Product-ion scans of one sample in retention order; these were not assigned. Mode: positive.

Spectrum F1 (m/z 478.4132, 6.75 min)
strong (>30%): 442.2919 443.3018
medium (5-30%): 137.0972 195.0977 289.8697 329.1479 351.6975 475.3418 475.8044 476.3006

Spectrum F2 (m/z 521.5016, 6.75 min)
strong (>30%): 113.0569 121.0600 151.0767 187.1182 196.0939 207.1687 213.1657 363.2050 403.2543 408.8154

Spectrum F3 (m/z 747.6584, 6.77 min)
strong (>30%): 634.3473 635.3492
medium (5-30%): 268.0914 276.1580 371.2348 389.2427 525.2391 537.2916 636.3486
weak (<5%): 620.3282

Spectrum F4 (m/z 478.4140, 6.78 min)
strong (>30%): 127.0548 156.0826 165.0937 182.1142 205.0892 213.1020 256.1729 442.2956 443.2961 476.3291

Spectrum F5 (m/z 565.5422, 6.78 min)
strong (>30%): 109.1020 135.0793 165.1602 338.1802 416.7110 424.2184 425.2436 436.2657 524.2444 563.3678

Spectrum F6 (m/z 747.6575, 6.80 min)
strong (>30%): 634.3465 635.3476
medium (5-30%): 276.1545 371.2310 537.2890 620.3303 636.3543
weak (<5%): 268.0945 286.1056 621.3345

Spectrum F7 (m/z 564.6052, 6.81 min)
strong (>30%): 152.0668 226.9491 301.1543 302.1600 317.2173 337.1714 362.9337 478.2304 561.4072 562.3209

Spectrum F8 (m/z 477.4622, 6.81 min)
strong (>30%): 362.2710 459.2663
medium (5-30%): 157.0587 164.8077 171.0630 249.1204 261.1397 337.1689 431.1774 475.3302

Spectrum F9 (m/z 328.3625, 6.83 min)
strong (>30%): 105.0691 218.1497 326.3795
medium (5-30%): 95.0868 122.1028 148.0740 187.1485 213.1515 286.2870 294.2763

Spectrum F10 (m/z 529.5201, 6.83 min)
strong (>30%): 217.0989 220.0950 462.2388 467.3258 469.3358 497.3331 498.3387 499.3488 500.3470
medium (5-30%): 152.0653

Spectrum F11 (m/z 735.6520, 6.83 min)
strong (>30%): 382.2699 608.3257
medium (5-30%): 270.1682 313.2703 329.2671 331.1551 360.2878 383.2714 609.3315 636.3578

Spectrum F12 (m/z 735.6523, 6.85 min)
strong (>30%): 382.2694 608.3326
medium (5-30%): 328.2643 360.2848 396.2584 507.3990 609.3336 610.3391 612.3568 666.3694

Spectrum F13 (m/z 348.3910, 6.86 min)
strong (>30%): 203.0568 215.1782 238.1633 239.1041 261.1459 274.1885 305.1555 309.2036 323.1294 346.2376

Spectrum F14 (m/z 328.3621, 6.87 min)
strong (>30%): 294.2789
medium (5-30%): 295.2813 326.3048
weak (<5%): 105.0695 130.1281 143.1425 170.1606 184.1670 296.2870

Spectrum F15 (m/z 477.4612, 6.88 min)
strong (>30%): 153.0966 163.0691 215.0849 239.1194 250.1760 337.1602 362.2705 377.2100 400.1365 457.2897

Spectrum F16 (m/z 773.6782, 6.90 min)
strong (>30%): 454.2924 646.3458
medium (5-30%): 268.0922 383.2321 436.2857 646.4371 647.3504 648.3470 659.3863 771.4890

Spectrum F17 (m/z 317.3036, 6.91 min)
strong (>30%): 119.0859 145.0990 175.1209 255.1688 268.1317 274.1999 281.2229 282.2015 315.1544 315.2233

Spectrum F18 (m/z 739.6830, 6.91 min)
strong (>30%): 348.2853 612.3598 613.3699 736.4330
medium (5-30%): 285.2399 287.1129 452.2494 611.3368 725.4529 735.4331

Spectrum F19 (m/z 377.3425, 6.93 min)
strong (>30%): 115.0763 135.0196 160.1289 193.9939 261.1466 292.1723 320.0936 328.1212 375.2159 375.2563

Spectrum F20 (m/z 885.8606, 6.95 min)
strong (>30%): 454.2915
medium (5-30%): 436.2856 437.2828 455.2972 456.2966 628.4534
weak (<5%): 145.0992 158.9700 315.1927 335.0927

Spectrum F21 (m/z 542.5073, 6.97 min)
strong (>30%): 346.2346 347.2372 454.2938
medium (5-30%): 211.0917 313.2705 359.2247 359.2511 436.2848 455.2892 497.2710

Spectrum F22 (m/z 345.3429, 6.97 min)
strong (>30%): 123.1163 166.1699 169.0603 183.0721 199.1719 275.2292 287.3123 329.2470 343.1713 343.2183

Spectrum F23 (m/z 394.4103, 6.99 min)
strong (>30%): 149.0567 201.1607 203.9943 219.1403 220.9438 249.1084 261.1436 335.1402 355.6658 357.1045

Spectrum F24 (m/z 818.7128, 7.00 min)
strong (>30%): 261.1468 330.1797 473.2379 758.4481 759.4435 815.5125 816.5238
medium (5-30%): 129.0660 542.3636 639.2946

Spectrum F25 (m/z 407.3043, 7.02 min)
strong (>30%): 241.1201
medium (5-30%): 96.0890 175.1554 181.1013 189.0519 233.1517 242.1208 247.1214 389.2000 405.2574

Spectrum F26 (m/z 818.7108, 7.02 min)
strong (>30%): 212.0324 345.2364 430.1794 435.2249 467.3711 758.4470 759.4455 814.4238 815.5123 816.5097

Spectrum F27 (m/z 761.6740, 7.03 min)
strong (>30%): 634.3423 635.3544 759.4321
medium (5-30%): 166.9609 173.0838 268.0936 632.3329 636.3530 646.3680 647.3712

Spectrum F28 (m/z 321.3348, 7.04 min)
strong (>30%): 59.9868 123.1165 159.1185 162.1015 180.9836 256.2633 274.1874 305.2585 319.1326 319.2254

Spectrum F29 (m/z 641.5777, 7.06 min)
strong (>30%): 321.2382 345.2404 639.4082
medium (5-30%): 56.0631 317.2075 319.2346 346.2474 347.1952 582.2831 639.2690

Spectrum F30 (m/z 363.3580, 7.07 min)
strong (>30%): 105.0712 107.0837 151.0789 187.1334 208.9183 226.9475 277.2178 319.2274 328.2632 345.2448

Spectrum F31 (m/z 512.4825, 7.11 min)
strong (>30%): 219.1398 315.1151 345.2458 360.2514 443.2656 494.3300 495.3341 495.3643 506.0875 510.3336

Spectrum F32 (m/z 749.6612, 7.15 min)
strong (>30%): 313.2713 345.2439 430.9094 622.3441
medium (5-30%): 226.9448 299.1082 429.2319 489.2173 587.8331 623.3434

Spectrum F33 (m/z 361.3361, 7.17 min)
strong (>30%): 155.0903 158.9675 240.8530 244.2215 319.1205 325.2458 328.2692 329.2629 341.2160 359.2178

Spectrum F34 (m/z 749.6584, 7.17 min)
strong (>30%): 241.1589 285.2437 345.2238 361.2415 378.2533 425.2066 508.4111 622.3441 623.3526 636.3575

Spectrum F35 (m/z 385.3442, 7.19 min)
strong (>30%): 257.1510 298.1883
medium (5-30%): 177.0887 178.0931 181.0880 217.1179 258.1553 299.1924 315.1913 339.1929

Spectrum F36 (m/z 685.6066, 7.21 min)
strong (>30%): 211.0919 345.2379 361.2335 429.1718 497.3067 498.3172 683.4328
medium (5-30%): 239.2334 362.2363 499.3224

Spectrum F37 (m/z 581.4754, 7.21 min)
strong (>30%): 421.2403 494.2650 495.2718 553.2731 554.2809
medium (5-30%): 434.2363 479.2382 480.2477 493.2569 508.2762

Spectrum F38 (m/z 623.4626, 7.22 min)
strong (>30%): 505.2670 561.2468 562.2493 563.2565
medium (5-30%): 473.2548 474.2348 517.2617 564.2598 573.2515 620.4438

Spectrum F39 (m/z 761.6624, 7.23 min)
strong (>30%): 634.3478 635.3494
medium (5-30%): 276.1567 371.2282 537.2928 636.3519
weak (<5%): 268.0941 286.1049 647.3787 648.3621

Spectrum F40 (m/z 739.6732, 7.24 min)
strong (>30%): 208.1656 218.1159 219.1200 228.1010 246.1126 262.1435 331.2002 373.2104 486.2959 504.3061

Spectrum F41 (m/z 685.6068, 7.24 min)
strong (>30%): 243.0820 361.2377 415.1532 429.1704 497.3011 683.3071 683.4312
medium (5-30%): 312.1815 498.3072 527.3733

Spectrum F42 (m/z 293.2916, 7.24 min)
strong (>30%): 160.1341 203.1773 221.0629
medium (5-30%): 133.0936 136.9735 145.1017 149.1298 193.8200 289.6931 291.1999

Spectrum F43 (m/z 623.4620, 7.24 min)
strong (>30%): 561.2464 562.2534 563.2626
medium (5-30%): 283.1133 460.7519 517.2636 535.2585 546.2632 564.2982 573.2413

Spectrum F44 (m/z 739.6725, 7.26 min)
strong (>30%): 218.1165 226.1801 228.1017 246.1113 262.1438 331.2015 373.2110 504.3069
medium (5-30%): 247.1138 359.1972

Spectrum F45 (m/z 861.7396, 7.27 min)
strong (>30%): 185.0448 371.1725 385.2012 405.2516 425.2101 577.3029 619.3110 687.3851 705.3647 706.3967

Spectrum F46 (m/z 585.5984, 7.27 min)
strong (>30%): 105.0686 173.1234 223.0678 347.1452 363.1790 380.1294 422.2560 524.2230 539.4714 553.2991

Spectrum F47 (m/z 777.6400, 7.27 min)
strong (>30%): 650.3175 651.3242
medium (5-30%): 136.0854 201.1460 323.6622 333.1201 361.2383 382.1592 652.3151 653.3333

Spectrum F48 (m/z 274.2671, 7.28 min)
strong (>30%): 117.0721 119.0851 145.1005 176.1559 195.0993 203.1434 213.1618 239.1782 248.2123 257.1864

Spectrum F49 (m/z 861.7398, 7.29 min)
strong (>30%): 243.0814 385.1758 593.2876 607.3284 662.3926 688.3640 797.4395 815.4536 843.4849 844.4875

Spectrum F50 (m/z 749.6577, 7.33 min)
strong (>30%): 636.3610 637.3628
medium (5-30%): 361.2333 385.2343 386.2382 539.3077 622.3415 623.3412 638.3672 649.3922

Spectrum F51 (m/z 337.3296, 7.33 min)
strong (>30%): 149.0934 194.1264 195.1333 235.1315 263.1611 275.2011 303.2323 319.2229
medium (5-30%): 131.0874 264.1649

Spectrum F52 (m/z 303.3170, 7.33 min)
strong (>30%): 107.0838 121.1012 135.1167 145.1005 147.1186 159.1149 161.1332 173.1307 257.1889 259.2072

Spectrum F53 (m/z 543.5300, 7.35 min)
strong (>30%): 481.3388 511.3499 514.3725
medium (5-30%): 205.1021 231.1097 234.1080 383.7148 482.3347 512.3495 513.3636

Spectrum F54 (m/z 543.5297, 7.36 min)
strong (>30%): 204.0995 234.1127 389.7080 481.3392 511.3492 512.3474 513.3613 514.3674
medium (5-30%): 231.1114 479.3199

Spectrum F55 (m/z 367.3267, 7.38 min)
strong (>30%): 105.0727 120.0927 133.0961 223.1746 265.1768 285.1998 291.2466 308.2740 322.0677 352.3066

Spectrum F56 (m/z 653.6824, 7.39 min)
strong (>30%): 235.1297 337.2340 338.2438
medium (5-30%): 236.1335 319.2282 339.2481 361.2316
weak (<5%): 223.1400 254.7501 385.2308

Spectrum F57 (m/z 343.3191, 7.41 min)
strong (>30%): 133.0991 143.0826 147.0824 169.1021 189.1299 240.2060 295.1927 299.2008 327.2309 341.1720

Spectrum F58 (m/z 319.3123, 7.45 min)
strong (>30%): 219.1738 257.1877 275.1991
medium (5-30%): 107.0873 145.0979 149.0952 203.1439 247.2026 276.2012 303.2375

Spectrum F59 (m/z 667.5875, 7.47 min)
strong (>30%): 343.2220 344.2265 385.2360
medium (5-30%): 253.1549 323.1894 348.2602 368.2335 385.1498 386.2408 469.2733

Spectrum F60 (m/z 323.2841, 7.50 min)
strong (>30%): 133.1064 149.0941 158.0211 169.1225 209.1475 275.1997 276.2049 277.1911 303.2263 321.2041

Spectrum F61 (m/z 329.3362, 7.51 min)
strong (>30%): 149.0224 167.0344
medium (5-30%): 121.0967 185.1289 209.1331 209.1850 229.9785 241.1925 249.1094 262.9286

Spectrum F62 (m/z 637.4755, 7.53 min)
strong (>30%): 353.1700 547.2656 561.2520 562.2475 563.2646 564.2673 573.2490
medium (5-30%): 534.2475 591.2935 635.3577

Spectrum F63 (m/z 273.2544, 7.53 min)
strong (>30%): 123.1151 211.2058 229.2125 230.2205 231.2214
medium (5-30%): 157.1006 158.1048 248.2313 257.2516 271.1399

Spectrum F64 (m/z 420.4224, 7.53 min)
strong (>30%): 119.0818 344.2217 353.1672
medium (5-30%): 221.0589 287.1106 314.2337 330.2383 341.1864 393.9745 397.1880

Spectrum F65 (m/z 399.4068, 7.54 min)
strong (>30%): 160.1304 161.1316 163.1917 267.1609 292.2707 320.2601 343.2296 355.2023 366.2963 397.2268

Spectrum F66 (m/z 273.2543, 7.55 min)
strong (>30%): 229.2178 230.2191 231.2259
medium (5-30%): 95.0843 131.0960 132.1232 142.1223 249.2311 253.1479 256.1581

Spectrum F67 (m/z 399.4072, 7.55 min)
strong (>30%): 147.1162 204.1247 248.1904 257.1783 266.2135 283.2651 335.2519 366.3026 371.2964 397.1762

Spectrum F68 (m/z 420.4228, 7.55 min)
strong (>30%): 130.9935 149.0266 186.0271 271.1155 306.1385 345.2431 346.2626 354.1831 414.2330 417.2313

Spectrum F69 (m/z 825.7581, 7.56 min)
strong (>30%): 497.3056 569.2916 822.4997 823.5163
medium (5-30%): 313.2802 399.2931 498.3187 570.2940 641.3839 821.4949

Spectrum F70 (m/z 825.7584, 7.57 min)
strong (>30%): 351.2142 497.3084 823.5151
medium (5-30%): 301.0847 445.2664 498.3111 663.4857 822.5031 822.6400 823.6084

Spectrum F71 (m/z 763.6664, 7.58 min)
strong (>30%): 267.1615 495.3734 634.3518 636.3602 761.4418
medium (5-30%): 313.2737 375.3013 435.2323 446.2310 587.4619

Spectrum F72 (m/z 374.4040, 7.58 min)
strong (>30%): 359.3002 372.2552
medium (5-30%): 139.1117 164.9633 226.1442 249.0712 294.1053 335.2517 361.3873 371.2570

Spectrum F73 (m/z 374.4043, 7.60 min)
strong (>30%): 372.2580
medium (5-30%): 119.0862 132.0867 162.9656 248.8764 273.1870 296.2041 337.2944 360.9937 371.2567

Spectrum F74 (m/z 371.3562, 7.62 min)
strong (>30%): 139.9624 160.0724 196.0052 205.0553 236.1324 280.1870 306.2220 308.0842 368.4262 369.1722

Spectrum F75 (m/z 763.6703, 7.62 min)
strong (>30%): 313.2713 636.3642 637.3640
medium (5-30%): 278.1755 347.2503 353.2847 539.3009 635.3412 638.3600 761.4423

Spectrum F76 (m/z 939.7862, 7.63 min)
strong (>30%): 135.1179 177.1696 248.9829 291.2115 347.2481 427.2155 501.2629 595.4630 631.3229 633.3292

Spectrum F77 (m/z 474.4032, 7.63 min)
strong (>30%): 107.0840 163.1179 173.1263 200.9586 209.0526 268.9736 307.2744 347.2464 353.8759 373.8697

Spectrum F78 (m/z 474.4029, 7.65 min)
strong (>30%): 107.0078 239.1755 326.3985 347.2599 350.1465 368.2812 455.1904 457.3836 471.2909 472.2773

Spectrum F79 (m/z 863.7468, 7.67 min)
strong (>30%): 226.9498 239.1633 313.2710 385.1830 453.2061 535.2927 605.3239 688.3832 827.4955 861.4891

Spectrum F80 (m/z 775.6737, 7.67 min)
strong (>30%): 648.3600 649.3677
medium (5-30%): 262.1870 279.1590 297.1761 305.0882 307.2155 385.3141 535.3887 772.4840

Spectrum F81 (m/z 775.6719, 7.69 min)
strong (>30%): 648.3618 649.3663
medium (5-30%): 268.0984 276.1537 279.1603 285.2361 313.2684 387.2442 551.3113 771.4975

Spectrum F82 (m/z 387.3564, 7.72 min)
strong (>30%): 229.1856 258.1734 341.2048 347.2513
medium (5-30%): 159.1426 299.1982 329.2126 332.1871 340.2040 385.2921

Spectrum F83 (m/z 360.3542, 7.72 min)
strong (>30%): 112.0782 162.1336 193.1243 227.1028 235.1269 281.0174 294.2931 297.1675 319.2274 358.8009

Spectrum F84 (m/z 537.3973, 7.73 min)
strong (>30%): 129.9890 195.0122 217.0687 279.1758 391.2309 393.2115 435.2200 437.2356 509.2518 510.2624

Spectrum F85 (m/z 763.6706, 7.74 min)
strong (>30%): 636.3628 637.3651
medium (5-30%): 373.2439 539.3093 638.3646
weak (<5%): 268.0935 278.1729 286.1033 524.2345 649.3915

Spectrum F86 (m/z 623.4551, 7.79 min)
strong (>30%): 517.2560 561.2506 562.2521 563.2602
medium (5-30%): 267.0817 460.2239 474.2273 487.2227 533.2625 534.2479

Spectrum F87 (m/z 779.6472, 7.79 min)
strong (>30%): 652.3312 654.3412 776.4619 777.4770
medium (5-30%): 282.1062 555.3019 648.3606 653.3351 654.2714 775.4518

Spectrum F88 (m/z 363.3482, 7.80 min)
strong (>30%): 234.1575 275.1615
medium (5-30%): 135.0790 235.1313 235.1605 251.1639 266.1480 276.1693 321.1995 361.2348

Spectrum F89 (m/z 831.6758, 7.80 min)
strong (>30%): 763.4602 764.4655
medium (5-30%): 173.0415 313.2715 345.2644 636.3645 637.3604 638.3511 763.5381 765.4659

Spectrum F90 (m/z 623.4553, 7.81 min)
strong (>30%): 561.2491 562.2513
medium (5-30%): 461.2308 517.2516 518.2693 533.2590 535.2546 563.2566 564.2654 621.4726

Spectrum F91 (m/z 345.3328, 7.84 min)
strong (>30%): 343.1811 343.2254
medium (5-30%): 133.1068 152.9933 156.1449 187.1138 249.2289 272.1102 279.2197 283.2072

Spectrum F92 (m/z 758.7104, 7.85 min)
strong (>30%): 636.3611
medium (5-30%): 331.1995 373.2116 637.3631 741.4799 742.4822
weak (<5%): 246.1089 278.1720 539.3073 649.3893

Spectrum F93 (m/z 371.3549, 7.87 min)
strong (>30%): 141.9664 307.2188 369.1939 369.2380
medium (5-30%): 123.0802 129.0766 167.0352 247.0849 289.1992 337.1698

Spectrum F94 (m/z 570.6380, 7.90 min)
strong (>30%): 296.2580 521.4292 553.4562 554.4603
medium (5-30%): 264.2301 304.2132 522.4261 555.4594 567.2575 568.2635

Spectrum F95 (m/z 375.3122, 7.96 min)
strong (>30%): 307.2221
medium (5-30%): 237.1371 307.2706 308.2252 308.9904
weak (<5%): 207.1677 238.1371 287.1552 355.1733 373.2670

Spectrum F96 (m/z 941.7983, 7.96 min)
strong (>30%): 186.0468 319.0962 363.0838 463.1387 533.2082 535.1654 547.2354 631.3349 633.3211 703.3501

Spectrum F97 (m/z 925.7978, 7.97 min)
strong (>30%): 922.0065 923.0187
medium (5-30%): 98.1054 152.0470 285.2465 583.2450 631.3295 756.3604 767.3589 923.5335

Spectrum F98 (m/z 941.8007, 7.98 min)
strong (>30%): 347.0956 363.0893 631.3271 632.3311 703.3483 704.3486 731.3787 745.3835 773.4196 923.5453

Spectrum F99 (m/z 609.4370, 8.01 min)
strong (>30%): 476.2202 477.2289 503.2395 515.2421 531.2374 550.2541 551.2563 559.2350 560.2354 591.2576

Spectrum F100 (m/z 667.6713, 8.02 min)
strong (>30%): 307.2243 345.2392
medium (5-30%): 308.2307 346.2404 347.2419 382.2364 387.2097 388.2204 497.3101
weak (<5%): 180.1512

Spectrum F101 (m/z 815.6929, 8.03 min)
strong (>30%): 779.4938 780.4974 813.4952
medium (5-30%): 286.2393 333.2019 469.2737 470.2730 551.2812 619.4564 781.5015

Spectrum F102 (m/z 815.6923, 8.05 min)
strong (>30%): 779.4919 780.4926 813.4952
medium (5-30%): 313.2723 469.2771 470.2815 495.5591 541.3586 811.4673 812.4805

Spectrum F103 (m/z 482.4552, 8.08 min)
strong (>30%): 109.1095 152.0590 168.0701 293.0518 296.0981 313.2754 349.1729 349.2136 389.2025 464.3148

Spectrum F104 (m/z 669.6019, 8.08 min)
strong (>30%): 307.2252 345.2401 346.2411
medium (5-30%): 135.0025 179.0700 308.2276 313.2762 347.2454 388.2515 667.3957

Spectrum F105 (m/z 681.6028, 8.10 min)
strong (>30%): 239.2355 313.2674 345.2367 399.2153 425.1790 426.1794 451.3274 497.3100 505.3855 678.5044

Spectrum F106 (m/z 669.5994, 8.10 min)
strong (>30%): 307.2220 387.2487 497.3110
medium (5-30%): 183.0662 307.0064 345.2413 413.1765 498.3148 592.2441 667.3963

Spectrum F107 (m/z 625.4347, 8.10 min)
strong (>30%): 313.2715 345.2388 373.1797 451.2153 465.2440 466.2350 521.2548 539.2601 565.2411 623.3769

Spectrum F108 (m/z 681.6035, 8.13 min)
strong (>30%): 201.0747 259.1641 359.2168 399.2138 425.1744 448.2681 497.3115 498.3136 613.3508 679.4344

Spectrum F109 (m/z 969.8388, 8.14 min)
strong (>30%): 133.0996 200.1052 303.1453 405.1396 444.1405 534.2302 791.4304 835.3567 875.4930 898.5161

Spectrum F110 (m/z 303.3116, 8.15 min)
strong (>30%): 189.1642 207.1740 253.2166
medium (5-30%): 123.1169 133.1000 165.1626 190.1649 208.1778 301.1251 301.1677

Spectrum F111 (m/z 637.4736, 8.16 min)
strong (>30%): 561.2485 562.2506
medium (5-30%): 285.2456 308.2257 501.1982 517.2586 533.2554 547.2758 563.2590 564.2570

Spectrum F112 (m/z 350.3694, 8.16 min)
strong (>30%): 227.1423 229.9489 243.0789 249.0938 255.1887 283.1804 301.2177 307.2827 342.6706 348.2980

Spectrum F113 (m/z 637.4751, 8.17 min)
strong (>30%): 561.2502 562.2536
medium (5-30%): 487.2603 517.2582 533.2548 546.2596 547.2665 563.2614 564.2639
weak (<5%): 534.2549

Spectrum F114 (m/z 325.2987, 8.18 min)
strong (>30%): 277.2176
medium (5-30%): 133.1022 147.1203 151.1120 151.1480 175.1500 183.1340 246.2315 271.2083 278.2181

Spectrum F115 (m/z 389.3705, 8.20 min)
strong (>30%): 223.1652 251.1614 263.1603 264.1670 307.2227 325.2124
medium (5-30%): 181.0797 193.1138 303.1961 372.2608

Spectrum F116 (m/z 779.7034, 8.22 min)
strong (>30%): 777.4765
medium (5-30%): 158.9673 313.2697 413.2671 470.2728 619.4659 650.3816 651.3860 652.3978 777.5751

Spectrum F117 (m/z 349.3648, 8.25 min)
strong (>30%): 145.0963 147.1239 149.1316 279.1927 291.2362 303.2330 308.2424 315.1948 346.2377 347.2567

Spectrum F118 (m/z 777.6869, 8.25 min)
strong (>30%): 91.0700 171.1178 228.0908 387.2547 413.2637 470.2675 558.7576 650.3787 651.3814 775.4572

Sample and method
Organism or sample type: Cyanobacteria
MS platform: maXis
Preparation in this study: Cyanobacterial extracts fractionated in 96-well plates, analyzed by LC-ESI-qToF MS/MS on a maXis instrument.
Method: LC-ESI-qToF MS/MS, maXis
Dataset: Cyanobacteria
MassIVE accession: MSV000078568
